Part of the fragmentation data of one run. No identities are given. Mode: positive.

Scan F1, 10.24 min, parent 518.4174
224.202(0.024);
264.195(0.220);
265.198(0.067);
515.415(0.025);
518.417(1.000)

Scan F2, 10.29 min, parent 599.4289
172.116(0.028);
173.156(0.041);
199.167(0.026);
214.148(0.026);
216.142(0.027);
333.167(0.056);
334.172(0.034);
343.198(0.038);
348.283(0.026);
529.340(0.024);
555.435(0.025);
556.424(0.025);
579.478(0.038);
580.518(0.025);
596.479(0.029);
597.403(0.064);
599.428(1.000)

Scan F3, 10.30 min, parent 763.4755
115.074(0.049);
141.055(0.062);
173.117(0.054);
283.200(0.057);
291.223(0.054);
303.230(0.057);
319.188(0.086);
405.260(0.115);
406.266(0.055);
459.236(0.081);
563.463(0.053);
759.499(0.059);
760.485(0.057);
760.541(0.050);
761.507(0.059);
761.514(0.125);
761.574(0.226);
763.475(1.000)

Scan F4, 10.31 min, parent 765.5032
117.091(0.157);
135.078(0.090);
141.056(0.075);
157.124(0.079);
161.117(0.117);
175.133(0.147);
231.159(0.082);
277.199(0.085);
319.188(0.365);
405.260(0.215);
427.285(0.079);
459.234(0.226);
467.274(0.143);
761.576(0.091);
762.480(0.082);
762.578(0.133);
763.473(1.000);
765.501(0.294)

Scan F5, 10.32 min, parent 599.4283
115.114(0.041);
147.081(0.066);
159.117(0.060);
231.197(0.044);
265.150(0.081);
289.247(0.070);
291.155(0.069);
333.168(0.130);
581.436(0.047);
597.393(0.051);
599.428(1.000)

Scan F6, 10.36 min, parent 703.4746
99.080(0.083);
145.102(0.089);
172.098(0.081);
179.115(0.080);
193.141(0.081);
335.221(0.142);
359.223(0.090);
391.249(0.173);
408.257(0.103);
430.206(0.105);
433.277(0.111);
475.265(0.229);
476.267(0.079);
700.418(0.096);
700.479(0.082);
700.524(0.096);
701.462(0.163);
703.474(1.000)

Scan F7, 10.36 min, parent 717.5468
131.088(0.044);
141.053(0.044);
145.102(0.049);
161.117(0.062);
175.132(0.046);
259.171(0.063);
277.198(0.051);
291.226(0.045);
321.172(0.068);
383.272(0.046);
397.284(0.057);
419.269(0.046);
469.268(0.044);
709.462(0.058);
714.460(0.149);
715.468(0.113);
715.526(0.073);
717.550(1.000)

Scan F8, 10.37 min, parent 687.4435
141.055(0.039);
275.200(0.074);
291.157(0.759);
292.162(0.102);
397.293(0.042);
398.298(0.028);
419.276(0.070);
431.205(0.090);
432.209(0.032);
433.248(0.028);
685.439(0.029);
685.491(0.024);
687.445(1.000)

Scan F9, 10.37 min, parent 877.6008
115.074(0.178);
161.119(0.185);
175.131(0.151);
219.159(0.191);
233.179(0.197);
277.200(0.141);
447.288(0.138);
491.315(0.139);
549.360(0.161);
563.380(0.144);
652.425(0.137);
665.434(0.144);
767.509(0.131);
781.520(0.176);
873.648(0.198);
874.649(0.131);
875.622(0.131);
877.601(1.000)

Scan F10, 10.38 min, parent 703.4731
115.076(0.078);
117.091(0.080);
141.052(0.089);
205.142(0.076);
216.141(0.113);
244.158(0.075);
321.172(0.083);
322.186(0.079);
335.217(0.211);
361.153(0.073);
369.268(0.103);
391.249(0.112);
475.258(0.140);
476.257(0.070);
685.469(0.077);
700.474(0.092);
701.483(0.159);
703.475(1.000)

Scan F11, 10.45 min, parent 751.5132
115.076(0.054);
147.100(0.047);
157.102(0.048);
161.119(0.049);
173.116(0.043);
186.127(0.039);
219.161(0.067);
275.202(0.061);
445.279(0.036);
447.291(0.054);
607.398(0.042);
665.443(0.035);
671.433(0.044);
715.515(0.043);
747.485(0.048);
747.544(0.041);
749.507(0.064);
751.512(1.000)

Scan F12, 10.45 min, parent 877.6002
115.074(0.125);
117.091(0.252);
147.103(0.129);
161.116(0.205);
173.118(0.175);
175.133(0.245);
233.176(0.136);
447.292(0.128);
665.443(0.132);
679.460(0.122);
723.485(0.229);
747.465(0.318);
748.469(0.173);
781.527(0.122);
873.649(0.237);
874.643(0.175);
875.627(0.161);
877.600(1.000)

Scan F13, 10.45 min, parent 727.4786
141.057(0.081);
141.077(0.091);
161.115(0.075);
175.135(0.117);
205.138(0.138);
311.265(0.112);
359.220(0.148);
389.243(0.075);
391.246(0.112);
419.275(0.097);
499.261(0.087);
549.362(0.121);
691.472(0.077);
711.498(0.107);
723.489(0.077);
725.496(0.337);
725.599(0.073);
727.477(1.000)

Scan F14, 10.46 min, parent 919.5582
117.090(0.145);
147.102(0.104);
159.135(0.084);
175.134(0.109);
233.172(0.097);
428.234(0.102);
442.329(0.139);
447.294(0.084);
502.352(1.000);
503.352(0.273);
504.354(0.083);
563.264(0.098);
591.259(0.307);
592.263(0.117);
593.385(0.081);
678.313(0.083);
917.653(0.087);
919.562(0.742)

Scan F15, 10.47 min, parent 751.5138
117.091(0.108);
161.117(0.079);
183.095(0.063);
186.123(0.062);
219.154(0.066);
227.125(0.073);
273.186(0.119);
417.264(0.074);
419.279(0.110);
479.318(0.068);
491.327(0.064);
549.358(0.064);
665.448(0.081);
719.501(0.099);
748.528(0.085);
749.498(0.100);
749.544(0.085);
751.512(1.000)

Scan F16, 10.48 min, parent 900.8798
103.073(0.365);
115.075(0.836);
161.117(0.406);
173.117(0.353);
175.133(0.471);
179.116(0.331);
205.141(0.326);
219.162(0.564);
233.176(0.368);
497.131(0.351);
607.405(0.348);
661.299(0.736);
665.444(0.544);
709.472(0.353);
825.555(0.388);
885.552(1.000);
886.551(0.377);
898.622(0.407)

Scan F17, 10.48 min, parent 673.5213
149.099(0.058);
172.098(0.068);
173.134(0.034);
216.144(0.043);
254.104(0.063);
259.170(0.039);
260.175(0.048);
331.210(0.036);
338.341(0.174);
339.344(0.059);
391.246(0.041);
443.280(0.049);
541.348(0.048);
657.457(0.042);
670.476(0.075);
670.525(0.046);
671.487(0.441);
673.524(1.000)

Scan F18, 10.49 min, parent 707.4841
117.070(0.007);
141.053(0.007);
175.131(0.007);
255.212(0.008);
267.234(0.010);
286.222(0.010);
315.195(0.009);
375.235(0.009);
388.258(0.008);
397.297(0.009);
406.262(0.008);
447.291(0.008);
557.340(0.011);
563.372(0.010);
704.487(0.014);
705.483(0.021);
705.598(0.008);
707.486(1.000)

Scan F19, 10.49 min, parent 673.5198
101.077(0.051);
107.011(0.045);
172.096(0.138);
237.162(0.038);
254.100(0.071);
255.216(0.030);
271.205(0.046);
338.339(0.081);
347.230(0.038);
357.238(0.049);
366.250(0.032);
399.218(0.040);
419.242(0.043);
558.449(0.040);
670.475(0.061);
671.411(0.031);
671.485(0.276);
673.521(1.000)

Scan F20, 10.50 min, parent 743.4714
115.073(0.146);
141.056(0.144);
147.103(0.141);
175.132(0.228);
199.170(0.168);
215.180(0.209);
279.159(0.230);
311.257(0.207);
349.197(0.253);
351.178(0.259);
489.237(0.188);
491.261(0.223);
495.291(0.254);
535.335(0.217);
739.426(0.213);
739.493(0.188);
741.495(0.218);
743.470(1.000)

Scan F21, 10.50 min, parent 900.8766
115.074(0.506);
117.091(0.682);
173.117(0.615);
175.132(0.433);
323.259(0.609);
549.356(0.389);
575.260(0.471);
591.388(0.433);
606.283(0.523);
661.303(0.636);
709.471(0.601);
723.479(0.435);
781.529(0.437);
883.594(0.701);
885.548(1.000);
886.557(0.431);
897.604(0.408);
898.622(0.393)

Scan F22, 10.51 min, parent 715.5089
137.059(0.062);
141.056(0.176);
163.035(0.050);
249.149(0.141);
289.144(0.044);
321.168(1.000);
322.170(0.105);
397.295(0.322);
398.296(0.126);
399.299(0.034);
407.206(0.094);
419.276(0.167);
420.281(0.037);
461.215(0.153);
462.218(0.036);
663.446(0.083);
664.447(0.043);
715.511(0.054)

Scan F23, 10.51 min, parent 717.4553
141.054(0.023);
289.141(0.016);
321.168(0.510);
322.171(0.076);
398.297(0.017);
419.276(0.093);
461.215(0.081);
462.218(0.020);
717.457(1.000)

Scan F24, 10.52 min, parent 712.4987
137.059(0.185);
141.055(0.300);
221.153(0.044);
249.148(0.245);
250.150(0.062);
267.160(0.055);
321.167(0.169);
397.295(1.000);
398.297(0.216);
399.300(0.038);
407.206(0.294);
408.210(0.071);
561.414(0.092);
663.444(0.259);
664.450(0.118);
708.488(0.095);
709.489(0.143);
712.496(0.070)

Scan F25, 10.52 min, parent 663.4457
137.059(0.180);
141.052(0.252);
157.100(0.076);
161.128(0.078);
179.110(0.079);
200.162(0.099);
249.149(0.109);
250.150(0.094);
251.165(0.082);
397.293(1.000);
398.298(0.242);
399.299(0.090);
407.205(0.271);
410.217(0.075);
562.432(0.080);
660.492(0.080);
661.444(0.134);
661.484(0.156)

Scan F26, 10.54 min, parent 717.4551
141.055(0.033);
163.036(0.042);
289.140(0.027);
321.167(0.487);
322.171(0.065);
397.294(0.016);
398.297(0.017);
419.277(0.093);
420.282(0.021);
461.214(0.088);
462.215(0.024);
715.508(0.019);
717.455(1.000)

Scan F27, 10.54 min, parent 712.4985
137.062(0.185);
141.053(0.535);
221.154(0.074);
249.149(0.313);
267.161(0.122);
321.168(0.257);
397.294(1.000);
398.297(0.328);
407.207(0.480);
408.206(0.098);
562.422(0.076);
663.443(0.312);
664.450(0.158);
665.448(0.083);
708.490(0.207);
709.489(0.380);
710.484(0.161);
712.496(0.179)

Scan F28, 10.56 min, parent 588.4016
188.051(0.008);
250.178(0.013);
309.145(0.008);
358.255(0.017);
392.246(0.024);
393.250(0.008);
515.350(0.048);
516.350(0.018);
517.341(0.010);
546.391(0.250);
547.395(0.092);
548.390(0.043);
585.452(0.009);
588.402(1.000)

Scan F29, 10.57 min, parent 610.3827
133.100(0.006);
145.099(0.005);
193.152(0.006);
221.190(0.005);
271.154(0.006);
307.225(0.005);
309.240(0.012);
590.479(0.011);
591.488(0.008);
602.427(0.005);
607.406(0.007);
608.084(0.007);
610.384(1.000)

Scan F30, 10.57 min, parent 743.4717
117.090(0.078);
141.054(0.106);
259.215(0.059);
289.208(0.057);
321.167(0.438);
322.167(0.100);
323.251(0.066);
349.197(0.075);
425.316(0.057);
445.291(0.216);
461.212(0.086);
526.360(0.078);
679.464(0.068);
695.453(0.057);
739.483(0.057);
741.490(0.069);
741.537(0.062);
743.471(1.000)

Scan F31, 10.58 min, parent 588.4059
358.257(0.043);
392.245(0.076);
515.349(0.175);
516.353(0.054);
517.347(0.018);
546.395(0.576);
547.396(0.333);
548.392(0.118);
549.392(0.029);
588.407(1.000)

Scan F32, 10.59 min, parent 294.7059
265.084(0.032);
273.701(1.000);
274.202(0.371);
274.700(0.157);
275.200(0.041);
294.708(0.953)

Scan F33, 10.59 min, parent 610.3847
610.386(1.000)

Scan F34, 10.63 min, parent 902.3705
115.076(0.689);
117.091(0.580);
157.122(0.755);
161.117(0.643);
173.119(0.695);
175.130(1.000);
431.267(0.589);
505.344(0.586);
575.264(0.828);
606.293(0.643);
661.302(0.838);
662.299(0.596);
665.442(0.705);
707.460(0.646);
723.484(0.646);
885.553(0.990);
886.562(0.636);
899.585(0.666)

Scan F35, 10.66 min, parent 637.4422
169.083(0.071);
193.158(0.045);
228.148(0.058);
233.172(0.049);
294.275(0.041);
405.259(0.059);
570.450(0.226);
588.397(0.097);
589.400(0.055);
590.399(0.049);
634.455(0.061);
634.491(0.043);
635.428(0.065);
637.442(1.000)

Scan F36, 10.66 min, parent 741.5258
117.091(0.114);
147.079(0.092);
175.132(0.093);
311.259(0.093);
313.270(0.124);
397.297(0.190);
408.213(0.092);
491.295(0.596);
492.298(0.123);
570.447(0.146);
588.413(0.097);
591.377(0.130);
642.957(0.089);
679.466(0.123);
709.471(0.089);
723.473(0.088);
739.535(0.134);
741.525(1.000)

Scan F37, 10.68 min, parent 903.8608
115.074(0.725);
117.090(0.639);
161.119(0.384);
175.131(0.479);
505.335(0.437);
575.263(1.000);
576.272(0.423);
606.278(0.415);
651.434(0.392);
661.298(0.879);
709.471(0.462);
723.485(0.382);
767.515(0.690);
781.528(0.384);
825.552(0.476);
883.592(0.446);
885.546(0.478);
902.124(0.528)

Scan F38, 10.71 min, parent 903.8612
117.090(0.468);
145.123(0.468);
173.116(0.491);
186.122(0.470);
208.138(0.652);
219.156(0.419);
231.157(0.417);
233.173(0.583);
575.259(1.000);
576.270(0.433);
661.303(0.832);
883.586(0.470);
885.547(0.525);
901.140(0.493);
901.571(0.452);
902.107(0.761);
902.126(0.537);
903.862(0.512)

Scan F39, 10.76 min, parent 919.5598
476.257(0.042);
477.262(0.075);
503.244(0.067);
504.250(0.050);
520.246(0.060);
531.241(0.234);
532.240(0.080);
559.234(0.103);
560.238(0.076);
591.263(1.000);
592.266(0.396);
593.266(0.077);
609.270(0.043);
659.286(0.167);
660.293(0.064);
677.296(0.223);
678.300(0.093);
919.559(0.816)

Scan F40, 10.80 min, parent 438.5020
242.283(0.085);
438.504(1.000)

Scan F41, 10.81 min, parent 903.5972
115.074(0.390);
117.090(0.390);
161.119(0.448);
173.117(0.405);
175.133(0.650);
208.138(0.392);
389.251(0.439);
520.251(0.718);
575.264(1.000);
606.279(0.450);
607.284(0.424);
661.305(0.672);
662.301(0.550);
709.471(0.556);
723.485(0.437);
883.592(0.471);
900.880(0.499);
901.562(0.397)

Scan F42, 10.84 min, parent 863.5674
115.076(0.128);
117.092(0.170);
175.134(0.147);
186.123(0.120);
233.173(0.179);
433.273(0.121);
505.334(0.145);
607.399(0.195);
651.429(0.145);
665.444(0.124);
679.457(0.171);
767.509(0.123);
781.527(0.121);
797.523(0.235);
859.611(0.135);
860.617(0.155);
861.606(0.114);
863.565(1.000)

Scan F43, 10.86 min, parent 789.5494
103.076(0.113);
115.077(0.090);
117.092(0.105);
161.117(0.088);
175.132(0.132);
201.166(0.098);
237.162(0.114);
253.214(0.137);
311.257(0.344);
312.258(0.180);
359.260(0.110);
564.390(0.103);
613.484(0.126);
665.447(0.095);
709.477(0.106);
723.486(0.143);
785.593(0.112);
789.549(1.000)

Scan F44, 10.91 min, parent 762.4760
97.066(0.111);
161.118(0.089);
175.133(0.132);
244.166(0.140);
299.180(0.081);
438.292(0.117);
565.235(0.081);
621.429(0.087);
633.414(0.075);
651.425(0.081);
676.954(0.098);
679.454(0.095);
723.487(0.079);
758.576(0.089);
759.500(0.112);
759.558(0.086);
760.522(0.200);
762.475(1.000)

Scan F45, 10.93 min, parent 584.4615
309.146(0.033);
351.156(0.032);
358.258(0.036);
392.245(0.142);
515.351(0.192);
516.350(0.034);
546.391(1.000);
546.464(0.056);
547.393(0.047);
547.462(0.039);
584.462(0.606)

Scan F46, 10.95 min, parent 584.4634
358.262(0.049);
392.243(0.065);
515.349(0.182);
544.384(0.040);
546.392(1.000);
547.398(0.040);
584.465(0.349)

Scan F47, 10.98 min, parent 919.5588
103.075(0.077);
115.075(0.082);
117.090(0.182);
131.106(0.074);
233.171(0.102);
447.290(0.075);
477.264(0.090);
491.245(0.106);
503.242(0.081);
518.231(0.165);
531.241(0.331);
559.230(0.131);
591.260(0.759);
592.262(0.388);
659.284(0.101);
677.299(0.267);
767.515(0.104);
919.557(1.000)

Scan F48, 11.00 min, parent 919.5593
115.076(0.142);
117.091(0.131);
161.117(0.110);
477.265(0.205);
518.234(0.123);
531.236(0.411);
532.242(0.190);
536.240(0.146);
559.229(0.164);
574.256(0.112);
591.260(0.922);
592.266(0.311);
659.288(0.179);
677.296(0.271);
678.305(0.174);
883.599(0.175);
917.592(0.138);
919.560(1.000)

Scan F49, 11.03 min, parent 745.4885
115.075(0.095);
173.115(0.124);
175.133(0.164);
192.123(0.088);
350.200(0.097);
397.281(0.119);
419.276(0.086);
489.240(0.183);
490.245(0.085);
493.278(0.104);
497.308(0.099);
505.337(0.134);
533.348(0.091);
561.384(0.090);
563.380(0.126);
700.458(0.120);
743.537(0.383);
745.485(1.000)

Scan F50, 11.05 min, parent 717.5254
269.240(0.032);
270.253(0.033);
283.263(0.058);
375.232(0.034);
491.294(0.409);
492.301(0.123);
492.398(0.032);
526.830(0.039);
540.348(0.041);
607.398(0.050);
650.965(0.038);
667.494(0.032);
685.498(0.049);
714.501(0.039);
714.558(0.047);
715.458(0.108);
715.560(0.051);
717.527(1.000)

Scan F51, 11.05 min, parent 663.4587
107.089(0.060);
159.123(0.045);
200.161(0.050);
256.175(0.035);
293.172(0.041);
299.194(0.077);
413.262(0.049);
551.351(0.050);
660.489(0.051);
661.449(0.080);
661.486(0.069);
663.459(1.000)

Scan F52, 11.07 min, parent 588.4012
155.152(0.010);
331.187(0.011);
358.254(0.010);
392.246(0.029);
515.347(0.078);
516.352(0.011);
517.340(0.023);
546.389(0.327);
547.394(0.095);
547.462(0.011);
548.392(0.046);
571.485(0.010);
585.457(0.029);
586.440(0.016);
588.402(1.000)

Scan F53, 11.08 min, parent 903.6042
101.060(0.665);
117.091(0.550);
157.123(0.817);
175.132(0.905);
219.158(0.526);
491.315(0.577);
520.248(0.604);
575.264(0.680);
606.281(0.941);
607.398(0.562);
661.300(0.599);
709.482(0.521);
710.480(0.550);
781.527(1.000);
825.560(0.653);
901.552(0.553);
901.657(0.513);
901.893(0.865)

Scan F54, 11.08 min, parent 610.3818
200.164(0.092);
216.140(0.068);
216.175(0.044);
399.306(0.051);
546.439(0.062);
607.493(0.055);
608.441(0.072);
610.383(1.000)

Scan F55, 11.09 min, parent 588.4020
105.070(0.009);
197.165(0.010);
278.104(0.012);
331.186(0.019);
358.258(0.030);
392.244(0.025);
393.252(0.010);
515.347(0.055);
516.352(0.035);
517.345(0.020);
520.438(0.009);
546.392(0.210);
547.393(0.102);
548.392(0.079);
549.380(0.018);
585.452(0.032);
586.462(0.020);
588.402(1.000)

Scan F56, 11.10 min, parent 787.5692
117.091(0.043);
161.119(0.032);
175.132(0.068);
266.183(0.026);
291.213(0.028);
295.264(0.026);
535.325(0.273);
536.327(0.105);
537.335(0.027);
621.420(0.037);
665.440(0.029);
723.484(0.041);
768.516(0.033);
782.526(0.026);
783.612(0.038);
784.610(0.045);
785.526(0.081);
787.570(1.000)

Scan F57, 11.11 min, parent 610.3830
216.141(0.108);
607.435(0.063);
608.579(0.049);
610.384(1.000)

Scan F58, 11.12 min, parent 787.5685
117.091(0.063);
175.132(0.064);
347.220(0.046);
447.291(0.061);
505.331(0.055);
532.333(0.050);
535.324(0.403);
536.325(0.143);
563.378(0.073);
593.382(0.056);
607.405(0.049);
621.414(0.060);
652.443(0.049);
665.443(0.047);
783.612(0.054);
784.617(0.046);
785.523(0.062);
787.572(1.000)

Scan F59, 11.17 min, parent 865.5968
117.091(0.624);
157.119(0.364);
159.104(0.371);
161.119(0.407);
173.118(0.670);
175.134(0.375);
233.175(0.424);
549.359(0.359);
569.383(0.390);
665.441(0.419);
709.474(0.575);
723.486(0.621);
767.514(0.595);
781.526(0.613);
863.087(0.359);
863.589(0.647);
863.632(0.405);
865.597(1.000)

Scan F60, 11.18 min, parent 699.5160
174.116(0.078);
175.133(0.065);
186.122(0.084);
233.177(0.080);
273.195(0.091);
301.200(0.073);
371.243(0.069);
447.272(0.284);
448.275(0.097);
489.322(0.086);
507.358(0.077);
549.359(0.068);
637.404(0.097);
652.459(0.058);
697.443(0.114);
697.508(0.159);
697.571(0.080);
699.516(1.000)

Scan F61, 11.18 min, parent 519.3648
115.037(0.053);
264.190(0.045);
270.317(0.043);
491.370(0.106);
492.370(0.029);
519.365(1.000)

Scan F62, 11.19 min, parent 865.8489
117.092(0.608);
161.117(0.521);
173.118(0.627);
175.132(0.917);
491.321(0.425);
549.367(0.714);
607.403(0.597);
621.417(0.441);
665.444(0.479);
679.456(0.426);
723.485(0.627);
724.495(0.486);
781.531(0.536);
839.565(0.499);
863.097(0.444);
863.342(0.481);
863.596(0.464);
865.854(1.000)

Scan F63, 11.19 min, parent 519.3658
105.072(0.060);
264.196(0.054);
270.316(0.060);
491.367(0.078);
519.366(1.000)

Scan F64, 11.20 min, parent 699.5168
136.099(0.018);
175.132(0.022);
233.169(0.018);
447.273(0.520);
448.274(0.161);
449.272(0.033);
563.365(0.016);
651.426(0.019);
665.457(0.019);
666.468(0.020);
697.506(0.020);
699.519(1.000)

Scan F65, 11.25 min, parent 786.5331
117.091(0.035);
123.092(0.120);
124.087(1.000);
125.084(0.175);
215.148(0.038);
439.201(0.030);
489.315(0.030);
495.267(0.059);
496.268(0.037);
535.328(0.043);
551.327(0.035);
607.397(0.043);
663.457(0.101);
664.451(0.042)

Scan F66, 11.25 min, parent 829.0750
103.075(0.100);
115.074(0.070);
117.092(0.110);
124.087(0.169);
165.113(0.387);
166.098(1.000);
167.100(0.120);
173.117(0.149);
175.130(0.076);
389.255(0.098);
431.282(0.091);
489.323(0.081);
607.406(0.112);
665.445(0.099);
723.492(0.077);
737.503(0.079);
767.508(0.070);
826.553(0.079)

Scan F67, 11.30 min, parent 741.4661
179.114(0.074);
383.137(0.083);
439.203(0.351);
440.204(0.134);
491.294(0.221);
495.264(1.000);
495.352(0.072);
496.266(0.257);
497.281(0.097);
505.333(0.097);
551.332(0.407);
552.327(0.177);
607.387(0.235);
608.389(0.074);
663.454(0.917);
664.452(0.590);
665.458(0.240);
685.444(0.071)

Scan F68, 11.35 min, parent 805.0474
115.076(0.421);
117.093(0.946);
144.113(0.943);
173.119(0.511);
175.132(0.521);
186.125(0.437);
219.159(0.506);
433.277(0.421);
505.332(0.667);
563.379(0.437);
576.884(0.425);
605.401(0.376);
665.444(0.732);
723.493(0.416);
737.509(0.377);
802.322(0.383);
802.582(0.429);
805.057(1.000)

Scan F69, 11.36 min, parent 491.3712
242.288(0.043);
489.804(0.039);
491.373(1.000)

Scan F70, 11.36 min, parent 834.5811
115.077(0.663);
117.091(0.686);
161.119(0.512);
186.124(0.624);
233.177(0.611);
255.233(1.000);
256.240(0.706);
277.200(0.486);
447.296(0.667);
549.360(0.831);
563.373(0.560);
607.409(0.562);
665.454(0.504);
723.488(0.673);
795.533(0.512);
825.550(0.440);
830.647(0.435);
831.633(0.934)

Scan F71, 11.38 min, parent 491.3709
270.313(0.133);
489.407(0.179);
491.372(1.000)

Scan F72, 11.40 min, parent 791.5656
117.090(0.025);
124.086(0.124);
125.083(0.050);
130.098(0.046);
130.157(0.050);
173.119(0.022);
175.132(0.020);
208.134(0.024);
255.232(0.125);
256.235(0.092);
291.220(0.021);
549.348(0.021);
607.404(0.025);
723.482(0.020);
787.612(0.077);
788.614(0.082);
789.551(0.026);
791.565(1.000)

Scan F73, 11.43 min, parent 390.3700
389.208(0.063);
389.248(0.124);
390.220(0.060);
390.370(1.000)

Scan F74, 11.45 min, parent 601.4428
275.160(0.039);
345.272(0.082);
347.224(0.049);
459.311(0.062);
557.454(0.154);
558.460(0.051);
598.479(0.287);
599.487(0.308);
601.441(1.000)

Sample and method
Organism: Cyanobacteria
Instrument: maXis
Data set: Cyanobacteria Plate 32 33 34
